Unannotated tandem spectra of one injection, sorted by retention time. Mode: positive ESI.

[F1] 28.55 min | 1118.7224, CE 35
m/z  abundance
682.3954  1000
757.9628  392
938.3087  653
987.3015  772

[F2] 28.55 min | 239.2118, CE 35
m/z  abundance
86.0696  87
89.0038  58
95.0945  110
97.0380  49
122.0642  135
123.1567  267
147.0924  254
175.0026  83
178.9285  349
194.2309  171
194.8666  369
198.0364  509
200.9048  486
202.0008  132
203.1169  73
210.0803  54
211.1451  296
221.1636  958
224.2442  45
229.0889  119
230.1172  1000

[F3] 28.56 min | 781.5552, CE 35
m/z  abundance
378.0538  360
466.2952  166
475.0547  330
521.0377  485
536.5842  230
553.7870  154
567.2192  312
570.3632  522
599.2902  415
620.4633  154
633.4965  238
637.3948  180
651.4772  231
660.1594  260
662.2094  248
683.5477  154
698.7486  316
700.1642  1000
738.6329  412
745.4451  282
763.3450  813
764.4329  434

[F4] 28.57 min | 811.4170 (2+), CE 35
m/z  abundance
456.3325  31
666.2451  129
666.9451  44
680.2435  521
680.9521  141
722.7883  126
723.4443  51
728.5685  53
736.7646  1000
737.4597  301
788.4743  211
793.6491  91
802.0059  85
995.4387  40
1065.4146  47
1066.5325  88
1164.5432  85
1165.5214  233
1166.6080  57
1221.5374  41
1222.5151  83
1223.4917  35

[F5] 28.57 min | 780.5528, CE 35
m/z  abundance
337.8248  183
493.3121  217
500.3187  836
502.3821  831
518.5983  831
545.5718  366
569.4073  191
584.4031  347
622.2925  204
647.3672  395
661.1526  945
662.6810  517
675.4988  388
682.5833  424
697.2110  664
697.8699  838
699.3417  436
704.9300  388
717.5420  508
744.3062  352
757.4860  332
762.4655  1000

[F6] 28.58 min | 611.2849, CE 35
m/z  abundance
195.0108  139
196.0951  65
197.0034  58
236.1017  94
365.2523  42
366.2789  84
367.2732  82
369.1593  92
370.2543  73
397.1743  365
398.2057  659
399.2950  854
436.2482  48
437.1570  83
438.2778  123
448.2480  219
449.2240  666
450.2157  1000
578.3283  53
579.2795  442
593.2476  62
594.1399  65

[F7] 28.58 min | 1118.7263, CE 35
m/z  abundance
617.4185  699
833.4572  1000
1043.6227  524

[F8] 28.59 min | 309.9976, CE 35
m/z  abundance
177.0488  54
202.0572  84
204.0298  174
208.0705  39
209.1103  66
211.0718  33
240.0760  39
244.0290  255
245.1415  57
246.0460  569
247.1282  68
267.9805  375
281.9717  1000

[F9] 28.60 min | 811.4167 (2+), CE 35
m/z  abundance
666.1478  104
666.9890  41
679.9257  104
680.5976  576
723.0992  149
728.5070  45
736.3245  111
737.0113  1000
788.4703  196
793.7802  113
802.1835  53
995.4487  44
1065.5374  41
1066.5433  69
1164.4602  61
1165.5083  183
1166.5389  48
1222.5348  82
1223.5074  31

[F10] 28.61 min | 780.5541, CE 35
m/z  abundance
286.0856  288
362.0278  108
396.1583  94
399.4322  101
476.3796  130
487.7709  317
500.3489  690
502.5939  703
518.4489  275
520.4095  575
528.2147  100
570.3094  384
602.4596  417
618.2308  232
659.6788  146
681.7325  179
697.4725  1000
721.2919  239
747.3185  431
762.1579  925
763.1412  662
769.2825  157

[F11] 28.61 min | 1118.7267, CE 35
m/z  abundance
648.2252  435
794.1499  569
835.1621  224
938.3397  214
953.0000  118
974.4860  298
987.5532  401
1075.3137  249
1076.3783  464
1089.3140  1000
1100.4585  275

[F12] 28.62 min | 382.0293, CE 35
m/z  abundance
313.8988  1000

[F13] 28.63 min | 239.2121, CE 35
m/z  abundance
94.9709  31
114.9301  68
118.8505  45
124.0081  62
147.1340  50
167.9918  157
173.0734  91
176.0704  56
177.1532  98
193.0961  84
195.1456  38
197.0313  100
198.0021  34
201.8913  85
203.2554  367
204.2417  43
207.1479  102
211.2321  295
218.9666  286
221.2154  1000
224.1380  69
229.9711  118

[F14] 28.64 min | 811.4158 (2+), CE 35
m/z  abundance
308.2505  33
666.2022  103
666.9191  54
680.2405  491
680.9929  163
722.7807  122
723.5501  55
728.3502  69
736.7659  1000
737.4590  299
788.3276  148
789.0974  84
793.9987  85
995.5460  43
1065.5137  44
1066.5374  67
1164.6183  95
1165.5725  160
1166.4526  63
1221.5732  41
1222.5717  68
1223.5659  33

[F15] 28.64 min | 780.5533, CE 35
m/z  abundance
349.2642  230
421.2307  407
425.1959  761
437.6536  241
500.4709  979
502.4590  1000
513.0634  330
518.4105  622
520.5315  632
549.1556  315
552.3568  502
651.9286  251
656.6857  677
658.3428  308
689.1812  261
697.3011  923
706.8218  447
721.2238  594
726.1215  277
743.9354  408
762.2501  913
763.5572  606

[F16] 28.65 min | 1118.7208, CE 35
m/z  abundance
609.1095  376
777.6218  310
795.4382  748
836.2751  1000

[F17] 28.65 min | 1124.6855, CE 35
m/z  abundance
995.7218  54
1038.6212  32
1066.5221  1000
1067.6499  36
1096.5786  39
1106.5975  254

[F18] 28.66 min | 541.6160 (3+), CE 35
m/z  abundance
491.5781  119
498.0533  37
509.9859  106
525.7834  38
680.0507  34
736.8625  1000

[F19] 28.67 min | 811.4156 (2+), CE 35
m/z  abundance
666.3947  189
680.2889  628
681.0598  150
722.5938  35
723.2219  145
728.2335  65
736.7927  1000
737.4570  312
788.5168  189
793.5842  111
794.4797  35
802.2671  47
994.3437  37
995.4005  34
1065.5201  55
1066.4729  54
1164.4901  93
1165.4956  216
1166.5105  67
1221.5078  31
1222.5173  61

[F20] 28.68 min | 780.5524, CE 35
m/z  abundance
257.2556  57
379.0785  140
404.8953  133
413.4491  126
441.1209  240
483.1911  63
490.4348  220
500.4758  953
520.3865  917
555.4159  438
618.3487  391
627.2804  252
650.5095  62
680.3945  171
682.0836  67
697.3026  1000
698.5519  72
730.4474  134
735.9268  264
762.0873  373
762.7886  219
764.4070  97

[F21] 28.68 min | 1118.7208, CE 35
m/z  abundance
507.4234  628
681.4270  975
706.8264  1000
907.2850  557

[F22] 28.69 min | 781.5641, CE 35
m/z  abundance
437.3246  366
460.0649  168
500.4954  894
502.0953  375
502.8054  425
503.5306  200
519.3214  268
525.0178  360
550.3477  161
554.9054  418
651.4717  558
652.3789  633
657.4031  215
681.4916  288
685.2285  736
707.9432  811
709.2111  164
720.8024  566
736.3143  1000
737.1158  301
743.3365  260
764.1290  435

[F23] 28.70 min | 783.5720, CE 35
m/z  abundance
303.3293  158
324.9252  899
353.4067  321
406.0903  240
503.5947  417
520.5417  365
553.4929  258
598.6561  107
600.1954  940
603.4257  302
621.5329  209
638.3143  517
662.0852  1000
671.3994  176
680.0230  156
698.4178  272
701.7133  501
735.2473  515
737.3291  686
747.4901  361
763.5067  100
765.3063  101

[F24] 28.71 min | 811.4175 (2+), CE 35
m/z  abundance
666.2309  115
679.8500  99
680.5532  497
722.5581  54
723.2900  121
727.8235  38
728.4956  40
736.2673  164
736.9775  1000
737.9058  61
788.4262  226
793.2247  37
794.0096  81
802.0598  41
1065.5050  42
1066.4607  66
1164.5249  70
1165.5659  163
1166.4951  49
1222.6005  55

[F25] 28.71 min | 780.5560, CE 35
m/z  abundance
413.3726  157
500.5213  173
502.3765  333
511.2621  121
518.1591  678
520.2769  1000
522.7139  128
582.5830  435
587.3253  306
608.3132  154
617.7446  126
637.4089  368
639.2120  134
663.2322  307
665.5733  193
682.5444  408
697.6140  333
723.6799  377
730.3517  465
736.4092  140
758.9626  611
762.2122  523

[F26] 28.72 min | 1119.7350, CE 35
m/z  abundance
678.4547  737
776.3118  617
795.3027  786
856.2321  691
903.0168  1000
957.3973  265
1101.6257  682

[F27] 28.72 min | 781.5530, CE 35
m/z  abundance
313.1189  346
500.3122  230
501.1070  546
502.2327  851
503.2522  208
519.3891  341
520.1685  686
521.4752  914
522.4218  188
534.5486  310
572.4692  395
617.8096  507
622.4665  476
631.0327  342
681.5686  326
683.7596  869
694.9753  150
698.3518  608
707.8827  589
734.1657  152
759.2764  181
763.5193  1000

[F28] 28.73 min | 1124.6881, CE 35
m/z  abundance
995.5659  62
1038.6548  36
1066.5482  1000
1067.6826  41
1096.7236  33
1106.0613  47
1106.6812  202

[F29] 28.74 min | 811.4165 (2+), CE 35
m/z  abundance
666.3455  149
680.3845  586
681.4616  38
723.0229  176
728.2186  71
736.7946  1000
737.4705  290
788.5288  233
793.6920  83
1065.4962  32
1066.5212  70
1164.5684  65
1165.5128  194
1166.5642  50
1221.4674  35
1222.5641  76

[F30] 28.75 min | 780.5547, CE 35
m/z  abundance
236.1491  267
358.7297  207
367.3984  540
434.4520  207
483.2685  188
500.3620  299
501.4163  426
502.3904  243
518.0732  294
520.0911  435
548.8860  204
561.7197  327
569.5248  477
604.3113  276
618.1041  197
661.8509  244
663.3433  242
680.3602  262
697.2438  611
748.3507  636
756.9913  167
762.4104  1000

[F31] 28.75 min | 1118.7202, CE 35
m/z  abundance
883.5280  113
1046.4630  303
1056.9026  1000
1095.8593  122
1100.7212  185

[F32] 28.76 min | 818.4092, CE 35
m/z  abundance
472.3152  81
571.3173  48
642.3271  38
666.1292  185
679.9951  469
687.7836  135
722.3655  103
723.1589  86
727.4628  71
728.2418  36
736.2521  418
736.8824  252
744.3215  111
745.0048  52
777.8118  355
778.5084  135
786.5900  1000
800.6359  77
801.3666  120
808.3786  59

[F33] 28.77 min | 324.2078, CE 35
m/z  abundance
212.1855  38
268.1713  1000

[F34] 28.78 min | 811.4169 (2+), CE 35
m/z  abundance
665.8414  59
666.5116  81
680.2574  566
681.0908  113
722.9982  137
728.2817  51
736.7744  1000
737.4124  287
738.0307  51
788.5041  216
789.4609  36
793.2958  49
793.9394  96
802.1518  45
995.4820  33
1065.5120  53
1066.4077  71
1164.5046  86
1165.5176  156
1166.4812  63
1222.4869  96
1223.6154  36

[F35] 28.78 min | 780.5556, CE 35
m/z  abundance
286.0548  107
346.2905  105
500.3552  439
502.2423  139
518.2056  544
520.4772  426
522.3166  185
543.4365  135
544.2093  162
572.4529  128
595.4035  241
666.9675  624
673.0839  107
681.3887  102
697.5467  1000
698.5401  198
704.1400  188
722.7058  107
730.1185  198
762.5540  169
763.5786  205
766.0900  215

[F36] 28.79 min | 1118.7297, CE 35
m/z  abundance
518.4352  523
897.5598  1000
913.7417  493
944.3712  547
960.9463  315

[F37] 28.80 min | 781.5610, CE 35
m/z  abundance
294.7208  151
483.1868  142
501.5461  277
518.4501  147
520.8643  259
521.6155  329
569.3727  194
583.3389  201
600.8991  309
619.2604  228
622.2729  127
652.3211  134
665.0236  164
672.2245  340
677.4057  119
681.0739  133
684.5463  205
697.7056  625
722.5776  207
759.1224  141
763.3820  1000
772.4288  170

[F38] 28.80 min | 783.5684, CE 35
m/z  abundance
348.1648  78
444.8739  78
502.3060  391
503.0726  311
520.9482  116
554.1622  406
571.5349  85
583.3395  254
603.2831  261
609.5340  98
636.3284  344
651.0716  84
669.9278  423
681.4790  244
719.3743  290
729.3109  521
737.2889  73
743.1921  1000
750.4251  125
751.2593  134
753.3836  238
765.1409  132

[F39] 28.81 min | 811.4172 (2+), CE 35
m/z  abundance
666.4404  175
680.3712  637
722.7929  128
723.4487  53
728.0791  75
736.7296  1000
737.3962  384
788.5437  227
793.6147  123
995.4887  42
1065.4175  47
1066.4277  73
1164.5295  110
1165.4915  175
1166.5232  55
1221.5199  35
1222.5359  75

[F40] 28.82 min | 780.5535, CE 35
m/z  abundance
284.9848  200
354.1249  193
483.3987  195
500.3885  411
502.3371  1000
507.2507  157
518.4116  323
520.4030  358
597.4682  195
609.8630  506
638.2328  503
650.3058  374
661.0190  359
670.6535  310
680.5468  251
682.3087  283
697.4303  676
727.1332  259
730.0748  192
746.1532  186
751.0781  646
762.0790  976

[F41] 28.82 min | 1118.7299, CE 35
m/z  abundance
391.2745  135
956.5358  1000
991.5701  245
1061.4005  602

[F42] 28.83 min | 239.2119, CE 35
m/z  abundance
94.0991  98
110.0512  74
133.1471  864
141.0269  245
145.1908  131
146.9289  84
152.1945  99
165.1766  326
169.0397  108
176.9677  315
188.1771  150
192.9127  406
195.1494  168
197.2491  172
198.1169  355
202.1421  154
202.9600  76
204.1780  413
206.2567  246
209.1318  343
211.0380  233
221.1200  1000

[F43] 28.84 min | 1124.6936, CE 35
m/z  abundance
995.5920  93
1038.6824  54
1066.0795  593
1066.7006  1000
1067.7131  43
1096.4937  60
1106.0054  91
1106.6559  271

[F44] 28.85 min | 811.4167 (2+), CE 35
m/z  abundance
308.2899  33
666.2065  127
666.9136  31
680.3542  622
722.7752  130
723.5090  40
728.0975  49
736.7362  1000
737.4769  316
788.2712  152
788.9905  108
793.5897  129
802.1190  60
995.5725  44
1065.5095  46
1066.5002  80
1164.6217  106
1165.5887  203
1166.6505  43
1222.5044  86

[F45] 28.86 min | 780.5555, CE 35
m/z  abundance
327.1268  194
396.0894  181
428.0434  143
437.3903  129
441.4080  265
500.6837  272
502.4257  1000
512.3691  147
518.1102  160
520.2515  625
548.4639  324
554.2403  118
597.4017  403
599.7559  244
618.0665  177
649.1888  168
697.3362  583
717.6526  155
736.3602  542
744.3062  239
762.6204  127
763.4860  377

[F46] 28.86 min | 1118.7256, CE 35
m/z  abundance
721.3998  1000
1103.1907  248

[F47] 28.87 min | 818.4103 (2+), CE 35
m/z  abundance
472.1262  82
665.8053  104
666.5000  67
680.0079  470
687.6556  62
722.2615  63
727.6356  64
736.3163  469
736.9751  187
744.3401  105
777.8007  331
778.5027  124
786.5436  1000
800.7455  134
801.4630  120
994.4009  110
1065.4889  187
1164.4875  408
1165.4822  203
1221.4581  147
1222.4990  73
1358.5768  75

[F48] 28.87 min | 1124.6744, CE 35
m/z  abundance
995.5681  88
1038.5966  36
1065.7208  236
1066.5758  1000
1096.7568  31
1105.8677  71
1106.6639  262

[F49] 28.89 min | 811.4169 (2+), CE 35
m/z  abundance
308.1989  32
665.7630  46
666.5916  150
679.9166  125
680.5255  465
681.4214  40
722.8214  121
723.5197  45
728.0219  50
736.7991  1000
737.4457  312
788.5091  239
793.6119  142
794.4017  32
802.2228  42
1065.6155  60
1066.4773  54
1164.4481  76
1165.4893  204
1166.5923  57
1221.5775  33
1222.5511  83

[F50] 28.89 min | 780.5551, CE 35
m/z  abundance
475.3455  208
500.5456  733
502.5577  444
513.4407  263
518.3049  741
520.2609  281
520.9055  254
542.3858  183
617.0561  144
618.2532  183
631.3846  280
672.0016  112
679.8283  343
682.1687  196
692.8398  436
697.4754  1000
705.5267  149
714.3392  604
722.5629  240
731.8791  240
761.4158  228
763.2147  151

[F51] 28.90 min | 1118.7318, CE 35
m/z  abundance
662.9801  999
793.4594  1000
809.3462  181
908.2325  516
1100.2958  614

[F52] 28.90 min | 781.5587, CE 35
m/z  abundance
397.1779  147
439.1678  162
492.1376  166
501.1046  318
520.3244  402
595.3888  214
598.5492  268
599.3581  224
648.6336  166
664.6328  360
683.2535  228
690.6857  163
693.1872  236
697.8804  413
719.4316  131
727.0145  395
745.2088  669
754.3003  933
758.1661  83
762.8395  1000
763.5002  75
764.5122  307

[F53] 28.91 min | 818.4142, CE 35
m/z  abundance
308.1790  40
472.3290  52
571.2075  52
642.3516  53
666.0361  170
680.0115  449
687.9282  103
722.4392  93
727.8821  54
736.2495  451
736.9775  198
744.5568  109
751.6520  37
777.7497  397
778.3909  192
786.5401  1000
800.7285  148
801.4341  111
808.5096  87

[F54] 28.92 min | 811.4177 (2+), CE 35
m/z  abundance
666.2166  116
667.1071  30
680.2537  500
680.9446  151
722.9969  149
727.7852  37
728.5115  38
736.7696  1000
737.4189  284
788.5070  254
793.6601  110
794.4844  32
802.4332  40
995.5267  34
1065.4583  43
1066.5134  70
1164.6428  89
1165.5726  181
1166.5931  62
1221.4734  36
1222.4752  97

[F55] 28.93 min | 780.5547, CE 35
m/z  abundance
370.8286  427
375.9124  226
396.0502  234
425.2836  312
500.2580  560
502.3932  954
518.1926  868
520.1140  1000
548.5020  604
573.8226  171
582.3250  236
600.4807  345
616.4705  630
618.6157  200
632.6418  461
656.1780  215
668.4406  293
697.5139  737
706.5522  458
742.3646  352
744.1992  363
753.3286  260

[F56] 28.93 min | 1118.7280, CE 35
m/z  abundance
367.1342  187
986.4260  670
1100.0017  1000

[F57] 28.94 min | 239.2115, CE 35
m/z  abundance
123.9043  102
125.1367  164
125.9812  92
133.1550  419
140.8893  126
145.1904  113
147.0764  36
153.1449  118
165.8971  110
167.0594  34
171.1675  78
177.0531  263
195.0777  241
203.1538  67
211.0907  512
221.1405  1000
222.2511  257
230.7357  120

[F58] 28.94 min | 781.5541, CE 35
m/z  abundance
413.4443  305
425.3162  593
466.1781  359
500.4257  585
501.2993  589
503.7072  984
519.4958  434
520.5167  274
521.3636  366
609.7679  313
619.4460  466
620.3741  472
635.2682  273
651.4729  969
682.4536  403
691.1586  358
698.4497  299
712.2392  637
738.3060  598
753.3934  335
763.1467  1000
763.7899  319

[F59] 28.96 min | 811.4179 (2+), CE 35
m/z  abundance
308.2826  35
666.2668  129
666.9673  57
680.2948  497
681.0585  185
722.9772  205
728.1839  57
736.7702  1000
737.4869  405
788.3952  262
789.1076  53
793.6808  150
802.0894  57
995.4026  40
1065.4761  49
1066.4884  93
1164.5884  100
1165.5133  205
1166.5594  64
1221.4220  31
1222.5366  93
1223.5984  43

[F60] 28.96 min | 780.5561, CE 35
m/z  abundance
347.9087  68
373.0610  81
379.1533  172
397.1775  720
500.3383  1000
502.3992  836
518.6111  61
520.5178  305
583.4269  81
595.3503  168
607.1293  165
616.6503  112
644.9924  485
665.4215  111
682.5803  285
694.5101  237
697.2179  282
736.3483  64
748.2747  165
762.8929  635
765.9293  391
768.2756  114

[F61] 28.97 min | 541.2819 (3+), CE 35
m/z  abundance
491.3651  133
497.8675  38
509.6940  79
525.5684  52
680.0253  45
736.5095  1000

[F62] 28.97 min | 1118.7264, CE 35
m/z  abundance
455.0607  682
485.2293  1000
527.2848  530
731.3113  927
794.4715  466

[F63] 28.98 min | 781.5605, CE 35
m/z  abundance
389.2501  185
479.4431  351
501.2820  213
502.5153  966
503.4584  189
520.6652  1000
554.8812  550
560.4535  203
572.3754  452
611.3920  247
682.1928  478
698.4202  178
706.8875  855
708.1028  372
709.2639  158
717.0211  260
718.7638  436
735.8961  399
744.8477  176
746.6820  240
763.0166  776
772.1483  746

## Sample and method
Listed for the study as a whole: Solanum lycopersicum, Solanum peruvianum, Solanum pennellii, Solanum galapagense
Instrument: LTQ-FT (Thermo Fisher Scientific)
Sample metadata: cultivar: Furikoma; tissue: fruit; organism: Solanum lycopersicum
Study: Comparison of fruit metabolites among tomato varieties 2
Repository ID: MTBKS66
